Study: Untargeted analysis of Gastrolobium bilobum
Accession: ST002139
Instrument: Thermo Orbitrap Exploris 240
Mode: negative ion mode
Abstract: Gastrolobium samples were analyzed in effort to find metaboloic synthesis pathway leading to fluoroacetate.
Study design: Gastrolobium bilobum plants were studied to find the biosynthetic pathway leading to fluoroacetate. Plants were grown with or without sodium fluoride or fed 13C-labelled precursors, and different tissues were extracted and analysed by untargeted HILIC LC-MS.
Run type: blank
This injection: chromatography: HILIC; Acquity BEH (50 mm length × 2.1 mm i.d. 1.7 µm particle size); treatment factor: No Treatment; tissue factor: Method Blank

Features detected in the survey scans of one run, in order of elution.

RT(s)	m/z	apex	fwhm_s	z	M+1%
27	225.8973	3.2e4	2	-	-
27	160.0377	3.1e4	6	-	-
27	185.9473	3.0e4	2	-	-
27	145.9310	2.9e4	2	-	-
27	163.9856	2.8e4	1	-	-
28	183.0663	5.0e4	3	-	-
28	210.8673	4.4e4	5	-	-
28	340.8371	2.9e4	1	-	-
28	370.8391	4.2e4	5	-	-
28	205.9233	3.3e4	5	-	-
28	161.8847	3.2e4	5	-	-
28	102.9568	2.9e4	2	-	-
28	206.9218	2.9e4	7	-	-
28	277.0669	4.2e4	7	-	-
28	180.9731	3.5e4	1	-	-
28	170.8709	3.2e4	2	-	-
28	187.8557	3.0e4	4	-	-
28	214.8735	2.9e4	1	-	-
28	221.9029	4.9e4	15	-	-
28	62.9854	3.7e4	2	-	-
28	189.9212	3.2e4	3	-	-
28	153.9000	4.6e4	9	-	-
28	234.0344	3.2e4	4	-	-
28	236.8305	3.2e4	2	-	-
28	145.9497	3.3e4	4	-	-
28	169.0214	3.2e4	2	-	-
28	184.0324	5.4e4	7	-	-
28	241.8925	3.0e4	1	-	-
29	226.9091	1.2e5	5	-	-
29	204.9319	4.1e4	3	-	-
29	221.8425	3.3e4	1	-	-
29	284.8383	3.3e4	1	-	-
29	319.8889	3.0e4	3	-	-
29	278.0681	9.2e4	2	-	-
29	249.9222	7.4e4	2	-	-
29	336.8792	3.0e4	2	-	-
29	144.9918	2.9e4	1	-	-
29	163.8974	1.0e5	7	-	-
29	248.8940	4.9e4	1	-	-
29	246.9274	4.1e4	3	-	-
